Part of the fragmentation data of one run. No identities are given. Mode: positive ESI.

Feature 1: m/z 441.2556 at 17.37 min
Major: m/z 385.2130
Minor: m/z 56.9480; 69.0030; 70.9870; 81.0290; 83.0161; 97.1240; 99.0571; 109.0841; 111.0220; 121.0940; 127.1060; 158.9700; 265.2271; 329.1740; 341.2440; 352.1971; 381.3170

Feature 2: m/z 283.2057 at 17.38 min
Major: m/z 88.0871; 142.1000
Minor: m/z 54.9701; 56.9651; 71.0881; 81.0691; 83.1060; 95.1141; 97.0930

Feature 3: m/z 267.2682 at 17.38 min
Major: m/z 54.8970; 56.9751; 67.0161; 68.9761; 71.0140; 81.0190; 83.0180; 85.0751; 95.0910; 97.1050; 99.0281; 109.1370; 123.0920; 197.2030; 249.1291
Minor: m/z 111.0340; 135.1070; 137.0671; 151.0190; 169.1230; 211.0960; 225.1040

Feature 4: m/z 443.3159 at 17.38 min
Major: m/z 185.0860; 203.1111
Minor: m/z 56.9711; 71.0230; 121.1411; 139.0670; 203.8530; 370.2030

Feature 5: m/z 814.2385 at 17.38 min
Major: m/z 184.0100; 263.1230; 726.1800; 814.2460
Minor: m/z 110.9170; 125.0061; 128.9820; 201.0621; 236.0921; 275.3340; 313.1211; 328.7101; 336.1660; 676.4611; 698.0690; 711.9760; 712.3531; 728.3300; 740.0640; 754.2681; 796.0930; 796.4010

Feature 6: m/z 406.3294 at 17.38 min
Major: m/z 248.2200; 266.2101; 360.3311; 406.3320
Minor: m/z 123.1500; 223.0641; 360.8631

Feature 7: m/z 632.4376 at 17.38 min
Major: m/z 213.0780; 441.3090; 469.3800
Minor: m/z 68.8921; 83.0570; 100.8620; 102.1290; 104.1060; 110.9700; 151.1350; 156.9800; 175.1000; 184.0250; 184.9680; 230.9500; 313.3510; 359.2650; 470.1550; 488.1390; 489.8931; 547.3740; 597.4531

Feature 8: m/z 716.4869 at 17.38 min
Major: m/z 184.0081
Minor: m/z 185.0110

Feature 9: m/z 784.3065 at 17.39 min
Major: m/z 184.0230; 267.3331; 306.2870; 310.3660
Minor: m/z 83.0320; 85.0601; 95.0520; 104.0380; 109.0750; 121.0941; 123.1210; 147.0700; 185.0081; 193.1840; 245.1761; 263.1370; 280.2480; 288.0640; 328.0940; 428.7470; 466.3040; 766.3201

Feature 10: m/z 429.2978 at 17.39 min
Major: m/z 73.0520; 91.0060; 139.1010; 203.1390; 204.0770; 205.1680; 317.1760; 358.9550; 373.2020
Minor: m/z 56.9590; 71.0740; 98.0691; 98.9690; 116.1330; 119.0610; 121.0540; 133.0941; 140.1530; 149.0310; 166.9711; 185.2010; 186.2321

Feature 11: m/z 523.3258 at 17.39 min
Major: m/z 184.0831; 185.0680; 463.3101; 505.3200
Minor: m/z 86.0981; 105.0630; 340.3791; 365.3360; 381.3391; 403.3580

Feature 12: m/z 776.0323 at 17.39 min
Major: m/z 81.0120; 95.0290; 137.0780; 184.0401; 198.0750; 280.2291; 384.8360; 426.6820; 427.1441; 441.7951; 468.8310; 469.1910; 484.8880; 510.8800; 514.8810; 542.9011; 553.0301; 564.8260; 578.9720; 591.9171; 605.9341; 716.0410

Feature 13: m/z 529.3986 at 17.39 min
Major: m/z 104.1151; 184.0401; 185.1030; 512.4011
Minor: m/z 86.0370; 105.0991; 347.4240

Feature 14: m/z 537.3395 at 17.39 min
Major: m/z 104.0120; 148.9680; 184.0571; 299.0510; 299.8311; 300.2210; 415.9580; 477.3580; 519.4520
Minor: m/z 72.9751; 167.0700; 185.0681; 256.2910; 281.9730; 301.0131; 344.9370; 360.0741; 379.2690; 395.1340; 417.2261; 501.5170; 504.1711

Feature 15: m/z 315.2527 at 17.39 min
Major: m/z 56.9761; 70.9801; 81.0440; 91.0191; 109.0960; 121.1160; 133.0930; 139.0901; 149.0460; 159.1781; 173.1100; 185.1060; 203.0450; 253.1371; 255.0850
Minor: m/z 69.0530; 92.0780; 95.1341; 96.9710; 107.1180; 131.0901; 226.0891

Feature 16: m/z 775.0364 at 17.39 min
Major: m/z 252.2170; 253.1340; 383.8240; 425.7570; 440.7131; 467.7770; 509.9200; 513.9041; 541.9800; 563.8760; 567.3820; 578.0250; 714.9150
Minor: m/z 104.1050; 225.1741; 278.2601; 279.1821; 295.0620; 355.7470; 482.8120; 525.8290; 590.8481

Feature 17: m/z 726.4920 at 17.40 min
Major: m/z 184.0390
Minor: m/z 184.9901; 222.0200; 579.4360; 693.5620

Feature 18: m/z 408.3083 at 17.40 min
Major: m/z 81.0530; 94.0160; 221.1971; 222.1631; 250.1521; 251.1971; 267.1300; 353.1860
Minor: m/z 82.0100; 95.0350; 137.0401; 150.1001; 164.1010; 165.1040; 178.1080; 179.0441; 192.0420; 193.1510; 206.1591; 207.2041; 249.0661; 266.1070

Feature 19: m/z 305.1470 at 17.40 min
Major: m/z 56.9970; 69.0590; 81.0380; 95.0360; 97.0620; 111.0710; 123.1250; 133.1090; 135.1280; 137.1680; 147.0510; 149.0690; 161.0960; 164.0110; 173.0070; 175.1400; 193.0671; 235.1930; 245.2150; 259.2410; 269.0211; 287.3250

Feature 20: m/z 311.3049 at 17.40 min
Major: m/z 56.9220; 72.9820; 91.0361; 221.0770; 225.0610; 239.0291
Minor: m/z 67.0520; 69.0240; 70.9871; 83.0780; 85.0831; 95.0230; 97.0011; 109.1071; 123.0201; 135.1680; 149.0701; 227.0011; 238.2450; 255.0690; 269.1471; 293.2371

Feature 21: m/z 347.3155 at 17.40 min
Major: m/z 56.9921; 71.0411; 84.9610; 89.0991; 133.0950; 150.9950; 329.3260
Minor: m/z 69.0110; 83.0250; 99.1240; 107.1291; 109.1081; 121.0940; 122.9850; 135.0800; 137.1140; 149.1580; 161.0310; 165.1790; 219.2241; 273.0171; 290.9891

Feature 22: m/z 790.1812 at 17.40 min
Major: m/z 81.0601; 95.0760; 151.0970; 212.1210
Minor: m/z 69.0071; 71.0550; 83.0990; 84.9461; 97.0570; 109.1061; 111.0530; 139.9950; 169.0720; 184.0560; 212.8040; 250.1561; 268.2420; 294.3011; 308.2731; 405.8430; 487.1020; 605.7320

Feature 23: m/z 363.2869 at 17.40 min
Major: m/z 57.0041; 139.0430; 148.9480; 202.1470; 251.0560
Minor: m/z 70.9941; 80.9670; 84.1020; 95.1080; 101.8890; 109.0750; 120.9940; 123.0620; 133.1690; 143.0100; 145.0960; 183.9830; 193.1280; 195.1420; 284.9410; 307.2021; 345.2870

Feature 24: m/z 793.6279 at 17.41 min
Major: m/z 81.0321; 221.2360; 250.0970; 266.1480
Minor: m/z 94.0340; 136.0791; 150.0240; 164.0311; 178.1530; 192.1131; 206.2150; 220.2280; 222.2580; 248.1331; 249.1980; 362.2541; 406.2961

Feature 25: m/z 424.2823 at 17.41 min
Major: m/z 57.9561; 99.0400; 123.1130; 142.1051
Minor: m/z 56.9020; 81.0480; 84.0790; 85.0220; 88.0120; 89.0150; 95.1320; 96.9850; 110.0990; 133.0770; 140.1520; 142.9950; 237.1691; 239.2080; 266.0970; 300.2940; 368.2520; 406.2780

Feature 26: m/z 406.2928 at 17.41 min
Major: m/z 248.1900; 266.1711; 360.3181
Minor: m/z 266.7810

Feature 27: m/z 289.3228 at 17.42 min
Major: m/z 54.9520; 55.9860; 57.0380; 68.9781; 69.9570; 72.0021; 81.0640; 83.0430; 84.0400; 86.0770; 95.0590; 97.0561; 98.0980; 99.0580; 100.0450; 101.0930; 111.0960; 114.1340; 122.0570; 136.0970; 242.2020; 255.2030

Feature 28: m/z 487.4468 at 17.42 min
Major: m/z 74.9850; 85.0881; 97.0970; 131.0791; 146.9230; 339.3611; 341.3470; 346.3191
Minor: m/z 56.9220; 68.9890; 81.0871; 83.0971; 100.1301; 101.0851; 109.0950; 121.1230; 129.0761; 135.0320; 149.0871; 163.0890; 198.1680; 469.3231

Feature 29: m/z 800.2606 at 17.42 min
Major: m/z 278.1920; 304.2190; 322.2950
Minor: m/z 79.0450; 80.9300; 95.0900; 109.0000; 119.0700; 121.0691; 123.0930; 137.1330; 163.0611; 184.0280; 261.2390; 356.8120; 384.7800; 398.8651; 465.2740; 541.8921; 544.0260; 584.0211; 601.8450

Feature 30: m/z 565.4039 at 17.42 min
Major: m/z 83.0210; 96.9960; 109.0570; 121.1350; 133.0830; 135.1380; 137.1130; 145.1610; 157.1350; 159.0861; 184.0020; 191.1451; 211.1390; 223.0720; 283.1941; 335.1620; 361.2470; 427.4140; 453.2360; 505.2370; 509.3160; 547.7090

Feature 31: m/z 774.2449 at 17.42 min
Major: m/z 184.0551; 252.1760; 253.1550; 278.2740; 296.1700
Minor: m/z 70.9820; 81.0081; 95.0151; 99.1021; 121.1210; 181.0990; 217.1481; 221.0970; 224.9370; 235.2460; 239.0560; 299.0670; 299.9841; 424.7600; 466.9050; 509.0010; 714.1851

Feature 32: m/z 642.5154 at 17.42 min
Major: m/z 89.0810; 133.0820; 340.3361
Minor: m/z 81.0580; 83.0501; 85.0870; 87.0100; 97.1321; 102.9930; 123.1010; 131.0410; 177.1260; 183.8890; 217.1570; 221.1821; 226.1740; 227.1460; 283.3560; 415.4800; 526.3030; 624.5060

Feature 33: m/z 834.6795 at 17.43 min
Major: m/z 184.0690; 449.3990
Minor: m/z 81.0700; 86.0451; 87.0381; 104.1140; 111.0290; 132.9551; 221.1861; 235.0330; 250.0580; 266.2740; 278.9670; 282.0300; 283.1530; 293.0960; 313.9860; 465.2280; 553.3180; 580.4400; 651.4630; 776.6580

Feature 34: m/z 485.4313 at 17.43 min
Major: m/z 83.0691; 102.0580; 184.1720; 202.0681; 342.4171; 344.3970; 385.2470; 467.3291
Minor: m/z 80.9490; 85.0840; 109.0711; 111.0261; 133.0201; 147.0560; 228.1391; 245.2080; 284.0760; 341.2691; 343.0790; 432.4490; 449.4701; 467.7520

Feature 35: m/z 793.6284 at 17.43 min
Major: m/z 81.0181; 184.0900; 185.0940; 221.1651; 222.1860; 250.2040; 251.1461; 266.2230; 409.2970; 735.4490
Minor: m/z 93.9791; 96.9750; 149.1770; 179.0370; 252.1371; 267.1201; 340.2941; 407.2720; 410.3511; 496.9951; 519.3040; 612.5731

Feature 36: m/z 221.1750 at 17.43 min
Major: m/z 73.0100; 91.0881
Minor: m/z 56.9411; 75.0220; 77.0390; 81.0411; 95.1070; 105.0290; 123.1031; 137.1110; 143.0840; 151.0190; 161.0530; 164.9250; 175.1240; 179.0901; 193.0880

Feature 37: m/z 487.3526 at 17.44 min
Major: m/z 102.1391; 346.3961; 487.3520
Minor: m/z 56.9810; 83.1070; 85.1210; 95.0891; 131.0690; 146.9780; 339.3220; 341.2751; 469.3790

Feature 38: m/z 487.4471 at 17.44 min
Major: m/z 74.0040; 81.0770; 85.0620; 95.0090; 119.1130; 146.9930; 229.0691; 285.2870; 337.3140; 342.2700; 347.3491; 453.4190
Minor: m/z 68.9670; 83.0691; 109.1450; 130.9740; 135.0861; 174.0870; 327.3210; 340.2491; 346.1390; 470.2830

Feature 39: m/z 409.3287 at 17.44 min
Major: m/z 80.9650; 94.0991; 250.1741; 251.1730; 266.1640; 267.1720; 353.2050
Minor: m/z 82.0571; 89.0301; 95.0940; 136.0550; 150.0201; 151.0901; 164.0740; 165.0661; 178.0961; 179.0670; 206.2010; 207.1371; 221.1530; 222.1481; 249.1450

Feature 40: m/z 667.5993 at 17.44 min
Major: m/z 67.0020; 81.0560; 83.0580; 93.0281; 95.0450; 97.0400; 102.1300; 107.0380; 131.0520; 147.0610; 149.0110; 163.1301; 173.2030; 175.1150; 184.1290; 193.1480; 209.1071; 228.1461; 607.5211
Minor: m/z 79.0840; 111.1111; 181.0361

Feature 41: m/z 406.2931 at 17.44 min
Major: m/z 165.0090; 248.1720; 249.0300; 266.1510; 267.2020; 351.1990; 361.3420; 389.4250
Minor: m/z 68.9780; 71.0060; 81.0890; 83.0471; 84.9380; 95.1040; 123.1160; 126.9201; 135.0600; 137.0280; 149.0270; 295.1780; 347.2210; 389.0080

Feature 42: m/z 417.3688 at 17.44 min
Major: m/z 56.9761; 68.9940; 71.0471; 120.1031; 149.0090; 305.1480; 361.2400; 399.3980
Minor: m/z 80.9960; 85.0580; 95.0900; 97.1100; 107.0931; 109.1441; 121.0881; 123.0841; 135.0270; 163.1600; 228.1451; 265.1780; 343.1140; 381.2910

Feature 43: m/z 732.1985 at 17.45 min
Major: m/z 184.0440; 195.0980; 254.2171
Minor: m/z 81.0020; 107.0720; 109.0181; 121.1130; 139.1861; 149.1410; 185.0171; 201.9090; 210.1660; 228.1531; 236.0711; 299.2380; 340.1871; 347.3430; 443.0561; 489.3521; 496.4131; 540.9241; 732.1951

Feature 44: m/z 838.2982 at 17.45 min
Major: m/z 184.0600; 238.1980; 356.9021; 465.2090; 466.1220
Minor: m/z 80.9960; 83.0210; 83.9650; 95.0611; 97.1290; 112.0900; 123.1590; 140.0690; 182.0180; 356.3921; 426.6820; 490.0520; 496.7880; 526.4380; 597.3660; 598.3500; 607.1851

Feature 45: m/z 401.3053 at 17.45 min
Major: m/z 345.2171
Minor: m/z 56.9671; 81.0870; 85.0301; 97.1261; 111.1350; 123.1180; 125.0790; 161.1310; 197.0741; 201.0381; 202.0381; 215.0740; 243.0860; 259.1780; 271.1081; 288.9400; 289.3321; 299.2451; 327.1730; 345.7891; 383.2610

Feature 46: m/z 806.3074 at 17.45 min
Major: m/z 81.0591; 95.0910; 97.0920; 109.0390; 123.0580; 184.0101; 266.3141; 292.2760; 310.2410; 490.1761; 533.8630; 770.3021; 788.3151
Minor: m/z 137.0330; 154.1451; 182.1340; 228.0550; 256.2710; 309.2631; 534.2151; 660.2911; 674.2241

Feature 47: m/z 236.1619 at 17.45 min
Major: m/z 57.0171; 95.0670; 104.0710; 140.9171; 180.0800; 219.0730
Minor: m/z 55.9890; 58.0010; 58.9571; 77.0160; 80.9411; 105.0030; 107.0490; 121.0931; 132.9710; 135.0960; 151.8810; 159.0670; 175.9710; 179.0061; 218.2691; 221.1201

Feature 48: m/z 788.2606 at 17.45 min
Major: m/z 184.0621; 266.1780; 292.1931; 310.2670
Minor: m/z 69.0991; 81.0680; 83.0801; 95.0450; 97.0891; 109.1241; 110.1340; 111.1180; 123.1121; 132.9980; 135.1090; 224.2111; 249.1071; 264.2470; 309.3430; 490.0811; 533.8781; 770.4390

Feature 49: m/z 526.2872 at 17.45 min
Major: m/z 184.0260; 185.0870; 186.0450; 465.2960; 508.3830
Minor: m/z 106.1451; 167.9360; 343.3470

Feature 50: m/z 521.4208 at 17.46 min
Major: m/z 104.0700; 184.1431; 185.0170; 503.3940
Minor: m/z 83.0500; 88.0391; 95.0870; 97.0930; 101.0630; 109.0831; 111.1011; 123.1030; 135.1400; 223.2080; 245.2811; 283.2690; 375.3210; 384.3401; 457.4680; 461.3820; 467.3511; 485.3930

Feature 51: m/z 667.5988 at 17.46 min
Major: m/z 81.0600; 93.0091; 95.0290; 102.0490; 109.0320; 146.9340; 166.1431; 173.1100; 184.0930; 283.0851; 285.0400; 367.1761; 375.6951; 385.2921; 439.8350; 485.3011; 517.5240; 517.9600; 570.6350; 597.4200; 608.3791; 637.2980

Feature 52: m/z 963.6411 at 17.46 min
Major: m/z 341.2900; 482.3770
Minor: m/z 183.9870; 259.2831; 310.2631; 421.3240; 464.2681; 465.2420

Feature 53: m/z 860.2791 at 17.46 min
Major: m/z 183.9181; 465.1640; 487.1940; 526.4370; 656.2800; 678.6021; 726.2870; 768.0901
Minor: m/z 168.8830; 239.2420; 281.0581; 325.2060; 359.1581; 526.0701; 605.8890; 627.9911; 654.1120; 668.0730; 677.4410; 712.1920; 782.2980; 802.5721

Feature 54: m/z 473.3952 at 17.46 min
Major: m/z 88.1070
Minor: m/z 58.9530; 71.0780; 81.0230; 109.1421; 123.1240; 154.9721; 184.1791; 203.1810; 299.2750; 343.1290; 361.1690; 399.1891; 413.4100; 417.0961; 437.2891; 455.3370

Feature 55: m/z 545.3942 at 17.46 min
Major: m/z 104.0220; 184.0960; 485.2331; 486.2891; 527.4450
Minor: m/z 83.0730; 88.0791; 95.0761; 97.0351; 102.0750; 105.0330; 109.0440; 121.0850; 123.1600; 133.1200; 146.9430; 183.0070; 185.0940; 301.1850; 306.9901; 383.2100; 486.7810

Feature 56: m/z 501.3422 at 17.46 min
Major: m/z 159.0430; 381.3200; 389.3021
Minor: m/z 73.9990; 80.9430; 83.0681; 95.0800; 97.0960; 109.1350; 116.0831; 125.1630; 135.1201; 221.0161; 265.1411; 283.2400; 321.2231; 333.0001; 333.3920; 445.1260; 445.5050; 483.0750; 483.3810

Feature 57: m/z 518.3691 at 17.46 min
Major: m/z 104.0571; 184.0361
Minor: m/z 88.1170; 158.9550; 160.0000; 161.0040; 383.3330; 461.3160; 502.3460

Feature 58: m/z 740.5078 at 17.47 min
Major: m/z 183.9971
Minor: m/z 86.0720; 102.0880; 103.0410; 403.2700; 459.2480; 465.2071; 557.2020; 557.5450; 706.5350

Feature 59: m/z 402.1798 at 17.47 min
Major: m/z 98.9911; 291.0360; 347.1570
Minor: m/z 56.9390; 100.0350; 148.9590; 171.1541; 221.1120; 222.0120; 225.0820; 226.0081; 238.8700; 240.1440; 295.0970; 296.0450; 300.1110; 314.2200; 385.2670

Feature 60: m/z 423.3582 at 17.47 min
Major: m/z 56.8921; 88.0590; 142.0891
Minor: m/z 54.9001; 95.1211; 283.1780; 339.2111; 367.1310; 405.4110

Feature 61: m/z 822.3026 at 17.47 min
Major: m/z 80.9901; 95.0400; 127.9820; 184.0290; 309.3161; 310.0750; 340.2910; 402.2131; 457.2440; 465.5261; 466.5340; 487.2080; 488.2990; 494.1950; 547.2340; 547.5901; 555.2731; 658.5200; 665.0010; 703.5390; 765.3051; 766.9730

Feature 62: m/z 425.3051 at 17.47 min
Major: m/z 56.9901; 57.9821; 67.0411; 68.9871; 71.0380; 81.0190; 82.9931; 85.0720; 95.0881; 97.0920; 109.0600; 113.0690; 123.0990; 142.1190; 203.1621; 271.2180; 299.2350; 313.2711; 341.2061; 369.2220; 389.2380; 407.2650

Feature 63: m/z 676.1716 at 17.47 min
Major: m/z 95.1331; 184.0480; 198.1140; 355.8380; 383.9140; 425.7570; 467.8430; 509.8920; 524.8361; 552.0281
Minor: m/z 66.9260; 81.0311; 137.0901; 180.1850; 384.8961; 398.9370; 426.2521; 428.9491; 440.8111; 465.3281; 482.9131; 658.2870

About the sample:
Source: Homo sapiens
Acquired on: Orbitrap Eclipse
Run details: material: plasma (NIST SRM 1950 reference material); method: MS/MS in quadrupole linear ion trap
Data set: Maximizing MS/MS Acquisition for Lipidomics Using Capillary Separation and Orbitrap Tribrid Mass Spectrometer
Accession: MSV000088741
